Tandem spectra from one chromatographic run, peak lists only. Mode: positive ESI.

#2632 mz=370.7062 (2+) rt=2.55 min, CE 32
83.061 3
84.081 13
86.097 36
87.055 14
110.071 100
111.074 4
129.102 25
132.102 7
138.066 5
155.093 18
166.086 3
187.109 4
191.081 3
208.109 3
212.096 7
221.102 3
229.119 7
246.146 5
248.110 3
249.098 13
266.125 22
296.154 5
296.646 11
305.155 9
305.652 10
314.165 17
314.665 5
347.705 5
348.197 9
353.188 7
361.700 5
362.194 12
362.693 3
367.171 5
370.706 80
495.270 7

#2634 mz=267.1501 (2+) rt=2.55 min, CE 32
55.055 4
70.065 8
72.081 20
84.045 19
84.081 25
86.097 15
102.055 7
106.050 11
110.071 16
129.102 100
130.105 5
156.076 7
183.114 19
198.124 27
219.136 4
226.119 38
239.150 5
244.129 58
245.132 5
260.199 15
267.149 4
276.629 5
285.634 5
286.149 6
304.159 6
312.192 5
329.217 6
339.209 11
340.192 5
347.228 7
357.213 31
367.204 4
433.202 10
444.247 5
462.256 34
463.251 5

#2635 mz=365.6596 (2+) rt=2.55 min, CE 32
70.029 15
70.065 100
84.044 5
87.055 47
88.039 23
98.024 6
110.072 5
112.087 8
116.071 65
117.037 5
130.050 5
138.055 7
167.045 7
184.072 7
185.056 10
195.039 5
196.062 7
212.067 7
220.063 18
237.093 7
255.108 8
272.136 8
291.104 5
339.628 5
348.139 12
348.640 7
356.652 5
386.213 12
501.238 28
502.239 5
538.203 4
581.205 6
598.227 7
599.228 5
615.264 7
616.260 7

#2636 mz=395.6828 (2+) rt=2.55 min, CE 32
70.029 6
72.081 42
84.045 51
84.081 41
88.039 11
101.072 16
102.055 20
110.072 20
120.081 49
121.084 8
129.066 10
129.102 100
130.106 6
134.045 18
159.078 9
181.060 13
199.071 5
222.124 6
226.081 7
226.121 10
227.069 7
239.151 17
240.134 28
262.140 35
284.090 6
336.168 6
337.150 29
355.159 37
372.188 15
373.173 39
374.175 6
383.160 6
390.199 17
477.246 16
489.265 6
546.281 6

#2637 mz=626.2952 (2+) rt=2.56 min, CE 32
101.071 6
110.072 18
113.071 6
129.067 2
129.102 6
141.066 4
158.093 10
181.062 2
195.088 3
197.104 3
209.056 3
218.150 3
221.103 3
226.082 4
244.094 2
249.098 2
252.099 2
269.124 3
324.082 3
384.151 3
404.217 3
431.273 8
559.777 4
560.278 2
568.332 6
574.269 2
582.781 4
595.304 3
595.789 9
596.286 3
604.302 100
604.799 51
626.297 7
696.390 2
824.449 3
939.482 3

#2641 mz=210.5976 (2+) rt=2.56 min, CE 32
56.050 27
58.065 8
70.065 5
74.060 45
81.071 4
84.045 22
96.045 5
105.935 8
108.045 10
110.071 48
112.112 5
136.077 14
142.142 4
144.998 6
149.962 11
156.077 100
164.108 25
165.064 4
166.062 5
183.915 5
192.102 7
196.921 8
208.096 7
228.956 4
229.000 18
273.133 6
284.106 5
299.113 6
301.130 16
319.140 22
320.144 5

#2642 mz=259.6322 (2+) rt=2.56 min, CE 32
60.081 16
70.029 7
70.065 25
72.081 35
84.045 17
84.081 12
85.028 98
88.039 34
99.044 94
99.091 7
102.055 14
112.087 12
117.055 15
127.087 30
130.050 17
142.086 13
144.102 8
148.061 15
152.071 24
157.109 8
169.096 8
170.081 8
175.105 12
175.117 11
187.108 85
188.110 7
201.076 34
207.112 9
239.150 10
242.114 15
245.448 7
286.151 25
287.136 16
304.161 100
305.164 11
403.229 14

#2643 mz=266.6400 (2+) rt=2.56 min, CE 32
70.065 7
72.081 24
84.044 19
84.081 23
86.097 19
102.055 10
106.050 11
110.071 82
129.102 100
153.041 6
155.093 37
156.077 7
176.082 9
183.113 21
198.123 27
202.133 6
219.135 6
220.121 5
221.104 19
226.119 40
230.128 7
239.151 8
244.129 57
248.134 10
249.097 34
260.197 13
276.632 7
286.149 6
304.160 5
329.217 7
339.202 12
340.192 5
347.230 8
357.212 33
433.202 5
462.256 44

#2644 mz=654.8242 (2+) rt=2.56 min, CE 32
101.071 10
110.071 36
129.102 63
130.107 5
193.080 6
197.105 7
213.099 14
216.098 8
218.150 6
249.097 6
267.109 5
270.109 6
341.044 6
342.233 5
369.027 6
414.246 5
431.273 28
432.283 14
490.201 5
558.794 10
559.288 8
588.250 6
593.235 7
597.770 7
602.295 7
603.256 12
611.244 30
623.264 17
623.757 12
632.263 100
632.760 34
633.270 12
645.808 9
646.304 8
824.449 6
901.488 5

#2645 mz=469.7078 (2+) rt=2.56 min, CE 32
70.065 10
84.045 40
84.081 16
88.040 24
101.071 31
110.071 100
129.067 13
129.102 27
133.061 55
181.062 10
195.088 14
197.104 11
209.057 8
218.152 9
221.104 16
226.083 9
227.067 14
244.093 30
249.098 14
284.672 10
339.690 14
340.188 14
342.229 8
403.724 17
404.217 26
405.193 9
412.729 29
425.716 22
431.273 46
434.727 15
461.230 25
461.726 27
469.710 77
568.335 42
679.361 7
696.393 17

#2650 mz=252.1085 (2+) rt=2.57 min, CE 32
70.065 20
82.065 21
84.044 94
85.029 16
102.055 10
108.045 36
110.072 13
112.087 16
115.087 9
116.071 21
126.055 12
136.040 18
136.076 19
143.579 11
154.049 28
158.094 10
175.119 59
189.100 15
197.098 21
198.106 12
199.095 73
199.595 14
207.110 27
211.096 45
211.595 9
220.101 10
221.103 18
225.093 35
234.097 20
235.587 20
249.101 20
269.127 9
286.151 100
287.145 13
304.160 22
430.168 9

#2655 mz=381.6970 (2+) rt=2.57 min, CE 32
84.044 7
84.081 5
86.097 5
102.055 4
110.071 49
129.102 9
130.050 2
132.102 2
136.076 10
138.065 2
147.077 2
155.093 9
167.093 2
195.088 4
221.104 2
235.621 2
247.108 5
249.096 5
265.118 2
266.123 8
276.154 3
316.151 2
316.643 2
325.155 20
325.660 5
359.681 2
360.509 2
364.174 4
367.171 2
372.670 19
373.176 7
381.697 100
497.267 2
512.243 2
625.327 3
740.400 2

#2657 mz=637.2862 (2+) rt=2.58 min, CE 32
110.072 4
129.102 2
334.149 3
406.134 5
515.724 2
570.769 7
571.265 3
579.773 4
593.769 3
594.273 2
606.293 2
606.778 5
607.276 2
615.292 100
615.790 51
637.285 9
824.449 2

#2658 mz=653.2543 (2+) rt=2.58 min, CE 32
110.072 9
129.102 13
197.104 11
210.087 6
214.130 7
218.151 6
275.025 6
295.047 7
342.228 7
358.142 9
366.084 5
431.273 66
432.277 11
439.689 5
524.216 7
543.713 5
568.333 5
572.726 7
583.160 5
586.738 8
592.733 10
593.234 7
600.743 7
601.253 8
601.743 72
602.242 41
602.739 13
608.740 5
609.741 6
622.256 18
622.751 16
630.769 9
631.261 100
631.760 51
644.749 6
653.255 72

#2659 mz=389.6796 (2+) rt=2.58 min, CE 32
70.029 8
84.045 23
84.081 10
86.097 23
88.040 13
101.071 5
110.072 40
129.102 9
138.065 5
168.063 20
189.564 10
236.093 7
237.100 11
244.079 15
244.605 13
245.098 12
253.611 18
266.618 6
293.605 12
302.612 16
303.115 5
311.125 39
311.624 10
324.622 10
333.138 52
333.639 10
367.666 42
368.168 14
371.501 5
377.508 6
380.673 6
383.182 7
389.681 100
404.218 6
431.273 5
506.220 5

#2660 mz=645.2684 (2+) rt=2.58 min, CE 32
110.071 3
302.120 3
431.701 4
436.174 3
471.704 2
480.703 4
493.696 3
570.240 3
578.750 5
579.251 4
587.759 2
593.250 2
601.756 5
602.254 3
605.752 2
614.271 8
614.765 11
615.252 3
623.275 100
623.773 48
645.268 14

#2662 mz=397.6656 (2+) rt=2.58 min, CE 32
70.029 12
70.065 25
84.044 65
84.081 29
86.097 18
96.045 32
101.071 24
110.072 100
112.087 8
113.071 22
129.102 21
130.050 45
136.039 14
136.076 17
138.067 9
141.067 10
147.077 99
157.109 13
221.104 11
223.108 40
252.592 8
253.086 10
261.597 11
284.671 10
340.187 10
375.652 19
377.506 13
380.167 8
386.179 9
391.850 18
392.186 9
395.707 9
397.668 23
404.216 14
431.274 24
526.254 10

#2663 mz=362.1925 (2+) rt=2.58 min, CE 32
72.081 3
83.060 4
84.044 9
84.081 17
86.097 43
87.055 5
110.071 100
111.076 4
129.102 15
138.066 4
155.093 14
165.102 6
191.081 6
201.124 6
209.092 5
211.109 3
221.102 5
226.120 5
248.120 4
249.099 11
266.124 16
279.129 4
287.642 5
296.152 5
296.646 39
297.147 9
305.137 6
305.651 6
339.191 5
344.676 4
348.195 7
353.187 14
353.687 5
362.194 54
367.174 3
384.200 4

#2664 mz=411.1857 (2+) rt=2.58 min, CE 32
70.065 4
72.081 14
83.060 7
84.044 22
84.081 8
87.055 6
88.040 11
93.045 3
101.071 6
102.055 3
110.071 100
111.075 13
112.087 4
129.102 6
130.050 8
138.066 3
147.076 12
159.076 4
164.119 6
173.092 5
201.086 3
209.139 15
210.141 5
237.131 9
238.138 3
253.093 4
334.149 3
352.158 4
353.164 3
401.687 4
405.940 3
406.187 15
406.435 5
424.195 3
425.217 3
431.271 3

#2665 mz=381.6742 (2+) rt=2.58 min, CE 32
84.044 19
84.081 12
86.097 8
102.055 8
110.071 100
111.074 4
129.102 17
132.102 4
136.076 20
138.066 5
147.077 4
148.060 4
155.092 18
167.092 4
178.063 4
195.087 8
202.085 4
221.103 4
247.106 11
248.114 3
249.096 13
265.119 5
266.124 14
276.156 5
316.148 4
316.645 5
323.181 4
325.156 39
325.657 7
364.170 5
372.671 35
373.177 14
497.269 5
512.244 4
625.332 9
740.402 4

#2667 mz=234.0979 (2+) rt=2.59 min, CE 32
60.045 9
70.065 16
80.050 8
84.044 100
84.081 11
102.055 8
108.045 31
112.088 12
116.071 16
120.081 47
121.084 22
129.102 15
130.050 14
136.040 15
145.050 6
147.077 10
147.113 7
154.057 9
155.580 6
158.085 9
162.103 7
162.587 11
175.121 19
186.076 6
189.101 8
197.099 6
199.099 16
204.087 12
211.095 16
217.081 8
227.105 11
252.098 6
269.124 8
286.151 71
287.150 10
319.183 6

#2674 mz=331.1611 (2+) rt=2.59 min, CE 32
56.050 7
70.065 22
72.081 35
84.044 72
102.055 65
112.087 19
115.087 10
130.050 26
138.090 7
140.082 6
148.060 19
155.120 5
157.109 18
183.113 100
184.116 9
201.123 8
211.108 14
234.634 6
239.148 5
241.082 7
248.629 8
259.092 5
267.144 6
290.147 7
304.146 11
339.214 8
367.207 34
368.214 6
369.185 6
397.183 29
398.180 6
415.196 12
433.204 20
468.257 22
496.252 32
497.254 7

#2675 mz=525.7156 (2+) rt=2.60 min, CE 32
83.061 3
93.045 3
110.071 100
111.075 4
130.051 2
138.066 5
164.118 13
192.114 2
209.140 31
210.143 2
237.135 18
253.093 7
262.103 3
334.152 2
352.162 2
381.170 4
395.165 2
399.164 4
452.681 11
453.184 4
516.712 3
517.209 3
525.717 57
553.200 3
652.270 4
668.224 3
814.296 8
815.291 2
913.373 2

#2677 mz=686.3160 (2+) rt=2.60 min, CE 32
110.071 15
112.087 2
129.102 6
141.066 1
159.076 3
169.097 3
187.071 1
187.108 4
215.103 8
234.145 2
253.093 5
301.116 1
429.214 5
477.279 2
500.297 1
515.211 2
526.752 1
543.752 2
570.266 2
570.764 2
579.269 12
579.771 5
605.336 6
633.796 5
634.295 3
636.784 3
637.273 1
677.313 5
677.806 6
678.306 2
686.318 100
720.365 5
767.293 2
857.423 5
858.416 1
972.448 2

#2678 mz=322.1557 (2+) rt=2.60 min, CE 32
56.050 5
70.065 21
72.081 46
84.044 66
102.055 54
110.071 6
112.087 19
115.087 12
130.050 28
138.091 6
140.082 6
148.061 18
155.117 5
157.109 18
159.077 5
183.113 100
184.114 10
211.108 13
234.633 6
241.081 6
248.630 6
267.147 5
290.148 5
304.145 10
339.215 6
367.209 32
368.209 5
369.190 7
397.183 30
398.184 5
415.192 11
433.203 8
468.256 20
469.264 4
496.252 33
497.252 7

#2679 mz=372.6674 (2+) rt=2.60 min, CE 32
70.029 10
70.065 100
84.044 19
84.081 19
86.096 25
87.055 43
88.040 26
102.055 20
110.072 78
111.075 22
112.087 13
116.071 67
120.081 38
129.102 30
136.040 7
136.076 8
154.051 14
155.093 9
171.077 11
181.060 8
196.060 9
199.072 8
216.097 16
250.103 9
255.109 9
326.121 9
334.635 8
336.082 10
349.701 8
354.667 7
355.639 24
363.694 7
386.211 13
447.902 12
501.246 31
630.271 9

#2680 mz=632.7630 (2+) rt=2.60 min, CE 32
101.071 3
110.072 26
110.096 2
129.102 12
131.082 23
155.080 3
167.093 5
178.061 2
181.062 4
195.088 10
214.119 6
242.114 10
259.131 2
266.162 4
276.155 9
288.147 2
314.138 4
323.181 2
357.139 5
413.219 3
470.238 3
537.241 8
537.743 3
595.764 7
596.258 4
601.764 7
602.263 6
607.296 3
610.769 100
611.267 55
611.738 2
632.764 9
979.438 4

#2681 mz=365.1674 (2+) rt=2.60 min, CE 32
70.029 13
70.065 100
84.045 11
87.055 51
88.040 25
98.023 8
110.072 41
112.087 8
116.071 73
167.045 6
184.072 8
185.056 11
195.040 6
196.061 8
212.067 7
223.156 7
251.153 5
255.107 9
272.136 6
291.108 6
308.131 5
318.625 6
327.135 7
339.632 6
348.143 13
348.638 5
359.841 5
386.212 14
466.172 6
501.241 28
539.186 5
581.202 8
597.235 5
598.229 7
615.273 9
616.261 8

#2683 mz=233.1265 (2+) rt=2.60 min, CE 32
72.081 6
84.044 2
84.081 12
88.039 4
103.054 5
110.024 2
118.086 9
120.081 100
121.084 7
127.050 3
127.087 3
129.102 25
130.086 8
147.113 12
152.071 9
155.044 2
172.073 2
173.092 3
187.108 11
198.076 5
215.103 2
226.119 6
261.155 3
283.143 4
286.150 4
318.178 19
319.179 2

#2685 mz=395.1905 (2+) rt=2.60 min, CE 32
72.081 36
75.056 6
84.044 54
84.081 43
87.056 6
88.040 9
101.071 16
102.055 17
110.072 42
120.081 99
121.085 8
129.067 11
129.102 100
134.044 14
139.051 6
157.098 6
181.061 14
209.056 6
222.125 6
226.082 8
226.121 8
227.068 7
239.153 16
240.136 26
262.140 28
336.169 8
337.150 32
355.161 28
372.189 15
373.173 33
383.167 8
390.199 17
476.912 16
477.244 12
477.584 7
546.287 6

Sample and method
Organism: Homo sapiens
MS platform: Thermo Q Exactive HF-X Orbitrap
Preparation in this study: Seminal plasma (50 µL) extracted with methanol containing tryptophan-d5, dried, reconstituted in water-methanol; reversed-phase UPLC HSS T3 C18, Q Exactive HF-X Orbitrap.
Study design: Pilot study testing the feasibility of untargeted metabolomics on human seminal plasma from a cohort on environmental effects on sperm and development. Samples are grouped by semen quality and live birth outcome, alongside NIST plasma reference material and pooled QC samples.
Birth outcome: Not-live birth
Clinical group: low semen quality
Material: seminal plasma
Sample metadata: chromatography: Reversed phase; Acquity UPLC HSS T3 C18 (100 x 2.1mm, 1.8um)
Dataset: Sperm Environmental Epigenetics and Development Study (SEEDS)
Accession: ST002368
